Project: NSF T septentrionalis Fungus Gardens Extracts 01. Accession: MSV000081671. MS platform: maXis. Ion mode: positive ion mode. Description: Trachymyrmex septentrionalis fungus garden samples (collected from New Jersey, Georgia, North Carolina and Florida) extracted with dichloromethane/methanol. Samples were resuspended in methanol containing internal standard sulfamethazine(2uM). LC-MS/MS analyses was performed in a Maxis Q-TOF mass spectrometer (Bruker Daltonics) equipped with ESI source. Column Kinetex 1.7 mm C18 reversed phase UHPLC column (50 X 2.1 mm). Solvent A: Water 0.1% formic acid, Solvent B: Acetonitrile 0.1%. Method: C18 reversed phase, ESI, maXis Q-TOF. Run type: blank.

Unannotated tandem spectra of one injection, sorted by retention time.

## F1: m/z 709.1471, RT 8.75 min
233.0904 (15), 280.2626 (11), 283.0507 (11), 290.0297 (13), 314.7735 (14), 337.1099 (13), 357.0665 (18), 551.0229 (12), 707.2584 (12), 709.1409 (100)

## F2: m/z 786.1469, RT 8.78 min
184.0759 (30), 195.0157 (11), 225.0630 (8), 355.0643 (9), 358.0474 (13), 420.9942 (12), 518.0688 (8), 603.3152 (9), 759.4482 (8), 786.1442 (100)

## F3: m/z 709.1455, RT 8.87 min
184.0692 (14), 199.9224 (13), 224.0673 (14), 304.0752 (13), 319.2628 (22), 357.0595 (18), 431.0889 (13), 573.9733 (15), 707.4568 (17), 709.1499 (100)

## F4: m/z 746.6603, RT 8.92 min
184.0718 (15), 216.0654 (15), 578.5397 (13), 603.5778 (13), 604.5383 (14), 605.5411 (13), 709.6290 (16), 744.4411 (17), 744.6483 (100), 746.6614 (64)

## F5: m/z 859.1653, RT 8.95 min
227.1798 (6), 300.1406 (6), 326.9585 (6), 355.0670 (6), 356.0738 (6), 361.0151 (8), 418.0317 (7), 454.2535 (5), 513.7272 (8), 859.1723 (100)

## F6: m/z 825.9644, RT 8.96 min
255.9432 (11), 368.8137 (11), 433.3504 (13), 464.2384 (10), 576.8099 (13), 655.2619 (15), 767.6356 (13), 796.6308 (10), 822.0149 (16), 825.9669 (100)

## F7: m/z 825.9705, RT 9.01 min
211.1850 (14), 287.1276 (11), 360.1757 (13), 505.3404 (11), 554.0117 (11), 693.9387 (11), 710.6486 (12), 740.4990 (13), 822.0213 (19), 825.9609 (100)

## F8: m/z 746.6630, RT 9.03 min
195.0081 (30), 215.1742 (16), 239.2441 (14), 280.2649 (21), 298.2722 (14), 324.1012 (13), 397.2249 (15), 575.4009 (14), 744.6406 (100), 746.6704 (45)

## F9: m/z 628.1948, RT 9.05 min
223.0641 (40), 225.0431 (24), 266.9996 (19), 281.0503 (17), 285.0089 (39), 299.0616 (36), 355.0700 (100), 356.0707 (36), 357.0679 (19), 359.0280 (26)

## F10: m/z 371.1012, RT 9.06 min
203.1418 (11), 266.9997 (64), 268.0071 (17), 282.0494 (11), 283.0290 (23), 285.0060 (100), 286.0122 (14), 287.0089 (18), 299.0608 (34), 369.1813 (10)

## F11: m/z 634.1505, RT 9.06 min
299.0636 (7), 300.0613 (8), 301.0614 (8), 355.0678 (6), 356.0741 (12), 357.0662 (14), 358.0667 (12), 359.0647 (10), 361.0233 (7), 634.1496 (100)

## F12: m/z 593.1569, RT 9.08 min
221.0856 (21), 239.0975 (25), 266.9988 (32), 285.0127 (99), 286.0078 (22), 299.0616 (65), 355.0677 (100), 356.0687 (37), 400.9874 (25), 418.9931 (33)

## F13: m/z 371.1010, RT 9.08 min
266.9975 (39), 268.9787 (52), 281.0514 (19), 283.0346 (15), 285.0097 (100), 286.0078 (29), 287.0050 (15), 299.0616 (48), 300.0638 (12), 303.0199 (23)

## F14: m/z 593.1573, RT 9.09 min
239.1012 (50), 266.9983 (52), 268.9772 (23), 285.0098 (100), 286.0105 (32), 299.0625 (52), 355.0703 (76), 356.0715 (38), 400.9861 (21), 418.9976 (27)

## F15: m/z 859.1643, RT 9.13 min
223.0613 (5), 299.0597 (7), 355.0670 (12), 360.0321 (6), 361.0313 (5), 415.0329 (9), 416.0343 (7), 417.0349 (7), 418.0439 (6), 859.1617 (100)

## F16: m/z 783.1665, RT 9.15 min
184.0728 (11), 195.0078 (5), 215.1467 (6), 223.0622 (12), 355.0664 (18), 356.0678 (6), 357.0735 (8), 357.2768 (6), 373.0978 (10), 783.1711 (100)

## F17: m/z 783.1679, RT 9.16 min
184.0723 (30), 223.0600 (37), 225.0430 (28), 273.1073 (16), 355.0708 (24), 357.0724 (17), 373.0846 (20), 558.5135 (14), 781.6406 (13), 783.1630 (100)

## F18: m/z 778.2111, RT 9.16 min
184.0709 (20), 223.0656 (47), 281.0500 (26), 299.0600 (27), 355.0699 (71), 357.0750 (40), 359.0295 (27), 429.0885 (20), 693.9914 (100), 694.9927 (19)

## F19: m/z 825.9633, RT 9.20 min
298.2912 (9), 409.7629 (10), 424.2975 (8), 459.3455 (9), 505.3338 (9), 566.3903 (9), 609.9930 (9), 693.9465 (15), 705.0066 (8), 825.9681 (100)

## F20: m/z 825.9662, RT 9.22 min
215.0890 (14), 354.7832 (14), 459.8591 (12), 551.5259 (16), 575.4911 (16), 583.4313 (12), 822.0012 (21), 823.5126 (14), 824.0519 (13), 825.9709 (100)

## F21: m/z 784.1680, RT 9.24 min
184.0751 (12), 225.0593 (6), 300.0573 (7), 355.0712 (6), 356.0716 (8), 357.0675 (24), 358.0642 (5), 431.0872 (6), 432.0897 (6), 784.1683 (100)

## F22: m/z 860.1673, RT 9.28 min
223.1270 (5), 237.0756 (7), 239.0834 (5), 299.0639 (5), 356.0637 (6), 359.0354 (6), 361.0257 (5), 399.2914 (5), 464.9545 (5), 860.1646 (100)

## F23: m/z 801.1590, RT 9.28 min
184.0762 (34), 285.0150 (18), 299.0575 (17), 300.0663 (25), 301.1698 (17), 320.0721 (17), 376.7455 (17), 400.9792 (21), 413.2659 (100), 414.2719 (23)

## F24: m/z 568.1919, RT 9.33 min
223.0645 (29), 225.0415 (47), 237.0791 (95), 238.0787 (31), 239.0801 (22), 281.0496 (30), 285.0101 (33), 299.0619 (100), 344.9728 (24), 355.0686 (19)

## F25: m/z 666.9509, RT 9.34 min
175.1352 (90), 203.1275 (75), 283.2652 (100), 284.8131 (81), 301.1762 (67), 309.2952 (78), 311.2743 (72), 400.2516 (65), 449.0248 (72), 505.3917 (79)

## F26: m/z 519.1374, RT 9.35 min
226.0408 (11), 239.0950 (7), 241.2046 (7), 281.0490 (26), 299.0600 (100), 300.0682 (17), 301.0611 (9), 326.9768 (8), 344.9734 (17), 458.3425 (9)

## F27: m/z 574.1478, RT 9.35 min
239.0801 (24), 240.2113 (16), 281.0506 (16), 283.0545 (17), 301.0641 (40), 302.0610 (17), 313.1675 (22), 348.9735 (18), 357.0652 (16), 574.1489 (100)

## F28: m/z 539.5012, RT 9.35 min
225.0363 (26), 281.0486 (51), 282.2786 (53), 283.2832 (39), 299.0589 (100), 299.3012 (27), 300.0790 (22), 301.0566 (35), 355.0699 (44), 430.2217 (20)

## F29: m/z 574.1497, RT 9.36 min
210.0269 (48), 213.1126 (47), 226.0582 (65), 240.0922 (55), 283.0569 (65), 287.0072 (44), 416.0401 (60), 443.1516 (44), 454.9257 (71), 574.1492 (100)

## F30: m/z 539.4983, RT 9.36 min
223.0632 (50), 225.0400 (37), 225.0623 (23), 281.0500 (30), 282.2818 (40), 283.0586 (18), 299.0619 (100), 301.0716 (15), 326.9648 (17), 359.0345 (30)

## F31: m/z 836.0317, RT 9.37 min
241.1897 (20), 242.8497 (19), 326.7776 (18), 337.0996 (18), 401.0850 (18), 402.9936 (26), 451.8676 (20), 807.9967 (100), 808.9894 (20), 836.0306 (51)

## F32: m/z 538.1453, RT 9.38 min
207.0339 (22), 223.0677 (18), 225.0394 (94), 281.0533 (38), 282.2769 (62), 299.0602 (100), 300.0618 (50), 301.0576 (32), 355.0639 (28), 419.9929 (22)

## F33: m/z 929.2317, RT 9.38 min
299.0621 (77), 300.0631 (34), 355.0709 (100), 356.0738 (49), 359.0311 (68), 415.0342 (64), 430.1047 (34), 445.1217 (34), 489.0521 (82), 929.2302 (33)

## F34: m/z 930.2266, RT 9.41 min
223.0638 (41), 299.0644 (47), 355.0710 (79), 356.0696 (42), 357.0696 (83), 359.0285 (45), 360.0341 (26), 371.1031 (36), 418.9879 (24), 930.2281 (100)

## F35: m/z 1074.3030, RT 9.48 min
299.0620 (31), 300.0592 (18), 341.0189 (22), 355.0721 (100), 357.0586 (22), 359.0307 (41), 371.1064 (34), 429.0847 (56), 430.0800 (23), 445.1219 (46)

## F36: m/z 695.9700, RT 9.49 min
183.1473 (25), 261.1670 (32), 315.2617 (44), 429.0789 (25), 597.4825 (42), 598.4953 (28), 599.5007 (38), 693.1161 (60), 693.6132 (100), 694.1274 (92)

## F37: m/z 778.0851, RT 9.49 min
184.0764 (13), 355.0659 (11), 359.0177 (11), 396.9825 (12), 448.1551 (14), 623.4882 (12), 675.9888 (11), 693.9968 (100), 698.9474 (11), 721.4639 (12)

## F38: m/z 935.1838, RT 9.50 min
281.0681 (19), 374.0913 (14), 432.0860 (17), 599.5024 (16), 931.2300 (59), 932.2332 (35), 933.1805 (100), 933.2212 (84), 933.4858 (14), 935.1792 (84)

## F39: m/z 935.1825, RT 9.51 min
226.0549 (6), 342.0211 (8), 345.0322 (5), 359.0059 (6), 407.3439 (6), 543.3965 (6), 931.2203 (21), 932.2281 (15), 933.1814 (100), 935.1904 (38)

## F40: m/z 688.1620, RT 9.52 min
223.0563 (31), 341.0144 (27), 344.9783 (29), 355.0657 (37), 357.0571 (25), 400.9836 (100), 415.0393 (66), 418.9922 (34), 489.0490 (37), 490.0519 (39)

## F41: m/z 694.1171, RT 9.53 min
229.1927 (18), 299.0888 (10), 386.8554 (10), 405.3463 (11), 406.3711 (10), 493.0561 (18), 575.4948 (12), 653.9688 (10), 692.4687 (14), 694.1236 (100)

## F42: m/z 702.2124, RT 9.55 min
223.0628 (26), 285.0096 (29), 299.0601 (38), 341.0197 (24), 355.0692 (100), 356.0697 (31), 357.0680 (19), 359.0287 (41), 360.0273 (16), 429.0857 (17)

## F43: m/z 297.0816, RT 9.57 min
225.0440 (17), 227.0229 (14), 248.9880 (15), 265.0195 (37), 266.0211 (17), 266.9977 (55), 267.9959 (14), 281.0496 (46), 283.0302 (100), 284.0303 (24)

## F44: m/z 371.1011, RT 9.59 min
266.9998 (42), 268.9790 (65), 269.9789 (14), 281.0531 (32), 285.0109 (100), 286.0045 (23), 299.0621 (56), 303.0231 (19), 324.9797 (11), 356.9356 (12)

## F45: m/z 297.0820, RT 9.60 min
225.0462 (22), 248.9920 (20), 251.9110 (12), 265.0306 (29), 266.0189 (30), 267.0021 (58), 281.0512 (35), 283.0305 (100), 284.0303 (21), 285.0287 (11)

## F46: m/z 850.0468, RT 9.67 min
223.0630 (22), 285.0077 (7), 299.0639 (23), 355.0699 (75), 356.0749 (8), 359.0266 (14), 429.0927 (31), 430.0950 (8), 808.0022 (100), 809.0115 (16)

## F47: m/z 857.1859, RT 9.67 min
223.0627 (16), 299.0616 (10), 355.0745 (18), 356.0728 (10), 357.0665 (14), 360.0310 (7), 361.0225 (7), 429.0945 (8), 430.0909 (9), 857.1883 (100)

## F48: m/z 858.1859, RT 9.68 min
223.0634 (9), 225.0420 (11), 285.0077 (8), 301.0581 (12), 355.0726 (14), 356.0724 (10), 357.0705 (16), 358.0700 (9), 431.0886 (11), 858.1827 (100)

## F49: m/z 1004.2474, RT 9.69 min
223.0635 (35), 299.0585 (45), 355.0686 (100), 356.0739 (55), 357.0741 (35), 359.0276 (26), 372.1044 (34), 415.0343 (35), 429.0942 (27), 474.9987 (24)

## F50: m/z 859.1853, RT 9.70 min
223.0560 (6), 224.0640 (10), 301.0568 (17), 355.0707 (11), 357.0655 (14), 406.2584 (6), 577.4321 (6), 604.5434 (8), 857.1823 (100), 859.1809 (80)

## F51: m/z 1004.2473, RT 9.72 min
223.0648 (36), 355.0651 (49), 356.0727 (100), 357.0616 (27), 358.0679 (31), 360.0314 (31), 417.0332 (32), 429.0905 (67), 563.0693 (34), 1004.2421 (33)

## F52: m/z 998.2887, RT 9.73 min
282.0527 (20), 299.0592 (25), 355.0670 (64), 356.0697 (40), 359.0280 (44), 360.0385 (23), 371.0984 (50), 429.0917 (100), 994.6603 (18), 995.1478 (19)

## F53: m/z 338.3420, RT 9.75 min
207.8716 (58), 256.2617 (100), 257.2745 (64), 282.1745 (75), 296.3272 (29), 298.1299 (45)

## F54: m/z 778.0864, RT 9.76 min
223.0619 (13), 299.0594 (15), 359.0227 (14), 445.2768 (13), 508.2834 (13), 508.7721 (17), 674.5542 (14), 693.9907 (100), 694.9849 (26), 714.0441 (13)

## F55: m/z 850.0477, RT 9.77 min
223.0634 (6), 281.0607 (3), 299.0607 (5), 355.0678 (6), 356.0723 (3), 359.0270 (4), 429.0862 (13), 808.0029 (100), 809.0060 (10), 810.0074 (3)

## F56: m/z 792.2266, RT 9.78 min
184.0727 (43), 237.0766 (20), 299.0627 (20), 300.0558 (25), 355.0694 (100), 356.0761 (28), 357.0688 (28), 359.0283 (30), 371.1040 (15), 429.0873 (27)

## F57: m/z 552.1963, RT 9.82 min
223.0639 (68), 225.0429 (75), 226.0420 (40), 267.0006 (34), 281.0538 (43), 285.0109 (52), 299.0628 (100), 300.0648 (33), 355.0671 (99), 550.6304 (38)

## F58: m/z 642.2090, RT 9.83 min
223.0631 (27), 237.0776 (72), 266.9977 (21), 281.0506 (34), 285.0071 (36), 299.0612 (44), 355.0699 (100), 356.0692 (49), 357.0655 (24), 359.0278 (30)

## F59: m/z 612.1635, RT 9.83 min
223.0626 (24), 225.0423 (29), 281.0503 (26), 285.0113 (42), 299.0608 (47), 300.0610 (32), 301.0589 (24), 355.0688 (100), 356.0684 (44), 418.9981 (33)

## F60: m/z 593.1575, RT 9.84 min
221.0844 (29), 239.0965 (41), 266.9987 (64), 281.0504 (26), 285.0097 (93), 287.0070 (25), 299.0627 (80), 355.0728 (100), 356.0700 (49), 400.9814 (22)
